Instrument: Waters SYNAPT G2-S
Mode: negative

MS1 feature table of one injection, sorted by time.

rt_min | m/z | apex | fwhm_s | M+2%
2.20 | 279.000 | 3.7e3 | 4 | -
2.20 | 216.981 | 3.2e3 | 13 | -
2.20 | 188.093 | 3.2e3 | 4 | -
2.20 | 129.055 | 2.1e3 | 7 | -
2.20 | 385.114 | 2.1e3 | 7 | -
2.20 | 590.169 | 1.7e3 | 6 | -
2.20 | 320.118 | 1.6e3 | 5 | -
2.20 | 287.056 | 1.6e3 | 4 | -
2.20 | 378.159 | 1.5e3 | 5 | -
2.20 | 317.125 | 1.4e3 | 5 | -
2.20 | 304.086 | 7.7e2 | 9 | -
2.20 | 218.011 | 6.3e2 | 7 | -
2.20 | 243.124 | 5.7e2 | 7 | -
2.20 | 663.196 | 5.3e2 | 8 | -
2.20 | 285.134 | 3.8e2 | 8 | -
2.20 | 257.103 | 3.1e2 | 10 | -
2.23 | 307.086 | 3.4e3 | 6 | -
2.23 | 563.142 | 2.2e3 | 5 | -
2.23 | 677.103 | 2.1e3 | 6 | -
2.23 | 428.045 | 8.2e2 | 11 | -
2.23 | 336.113 | 6.3e2 | 4 | -
2.23 | 201.022 | 5.9e2 | 7 | -
2.25 | 389.182 | 4.6e3 | 8 | -
2.25 | 363.167 | 4.4e3 | 6 | -
2.25 | 193.036 | 3.6e3 | 5 | -
2.25 | 495.977 | 2.8e3 | 5 | -
2.25 | 327.109 | 2.0e3 | 6 | -
2.25 | 212.438 | 1.3e3 | 7 | -
2.25 | 279.102 | 1.1e3 | 6 | -
2.25 | 332.117 | 8.0e2 | 5 | -
2.25 | 212.266 | 5.7e2 | 5 | -
2.25 | 333.119 | 4.9e2 | 6 | -
2.25 | 628.171 | 4.9e2 | 7 | -
2.25 | 150.032 | 4.4e2 | 7 | -
2.27 | 352.098 | 3.6e3 | 4 | -
2.27 | 513.074 | 1.0e3 | 4 | -
2.27 | 334.134 | 9.5e2 | 6 | -
2.27 | 511.054 | 6.1e2 | 14 | -
2.28 | 239.058 | 1.3e3 | 4 | -
2.28 | 297.061 | 1.2e3 | 5 | -
2.28 | 335.134 | 1.1e3 | 6 | -
2.28 | 343.102 | 1.0e3 | 7 | -
2.28 | 190.018 | 9.1e2 | 22 | -
2.28 | 529.067 | 8.0e2 | 5 | -
2.28 | 482.169 | 7.5e2 | 6 | -
2.28 | 361.150 | 6.0e2 | 7 | -
2.28 | 306.138 | 3.7e2 | 7 | -
2.30 | 254.103 | 4.1e3 | 3 | -
2.30 | 162.056 | 2.9e3 | 7 | -
2.30 | 270.008 | 1.3e3 | 16 | -
2.30 | 289.002 | 8.8e2 | 16 | -
2.30 | 123.044 | 6.2e2 | 4 | -
2.30 | 103.003 | 4.7e2 | 6 | -
2.30 | 345.118 | 4.6e2 | 25 | -
2.30 | 157.014 | 4.1e2 | 4 | -
2.30 | 301.127 | 4.0e2 | 7 | -
2.32 | 318.102 | 4.4e3 | 6 | -
2.32 | 675.105 | 2.9e3 | 4 | -
2.32 | 167.035 | 2.2e3 | 7 | -
2.32 | 207.066 | 1.5e3 | 4 | -
2.32 | 378.159 | 1.5e3 | 7 | -
2.32 | 242.105 | 1.3e3 | 6 | -
2.32 | 211.061 | 1.2e3 | 12 | -
2.32 | 527.052 | 1.1e3 | 5 | -
2.32 | 362.129 | 1.1e3 | 9 | -
2.32 | 636.154 | 9.8e2 | 5 | -
2.32 | 167.071 | 4.3e2 | 12 | -
2.33 | 417.178 | 3.3e3 | 8 | -
2.33 | 263.023 | 1.8e3 | 3 | -
2.33 | 355.139 | 1.3e3 | 4 | -
2.33 | 832.276 | 9.4e2 | 4 | -
2.33 | 403.162 | 8.8e2 | 12 | -
2.33 | 681.133 | 8.7e2 | 3 | -
2.33 | 329.088 | 7.9e2 | 5 | -
2.33 | 614.191 | 7.8e2 | 9 | -
2.33 | 304.123 | 6.5e2 | 6 | -
2.33 | 351.019 | 6.1e2 | 11 | -
2.33 | 382.019 | 4.3e2 | 19 | -
2.33 | 354.038 | 4.2e2 | 9 | -
2.35 | 376.144 | 4.0e3 | 4 | -
2.35 | 405.214 | 3.0e3 | 6 | -
2.35 | 449.110 | 2.8e3 | 4 | -
2.35 | 289.039 | 2.4e3 | 10 | -
2.35 | 461.074 | 2.3e3 | 6 | -
2.35 | 321.154 | 2.2e3 | 7 | -
2.35 | 153.019 | 1.7e3 | 6 | -
2.35 | 551.151 | 1.3e3 | 6 | -
2.35 | 228.124 | 1.1e3 | 8 | -
2.35 | 240.982 | 1.1e3 | 8 | -
2.35 | 377.183 | 9.6e2 | 5 | -
2.35 | 227.129 | 9.4e2 | 16 | -
2.35 | 375.166 | 8.5e2 | 6 | -
2.35 | 171.066 | 8.2e2 | 6 | -
2.35 | 161.024 | 7.5e2 | 10 | -
2.35 | 369.116 | 6.8e2 | 5 | -
2.35 | 300.138 | 6.5e2 | 5 | -
2.35 | 220.062 | 5.9e2 | 6 | -
2.35 | 302.035 | 5.5e2 | 8 | -
2.37 | 370.069 | 4.1e3 | 5 | -
2.37 | 352.143 | 1.8e3 | 4 | -
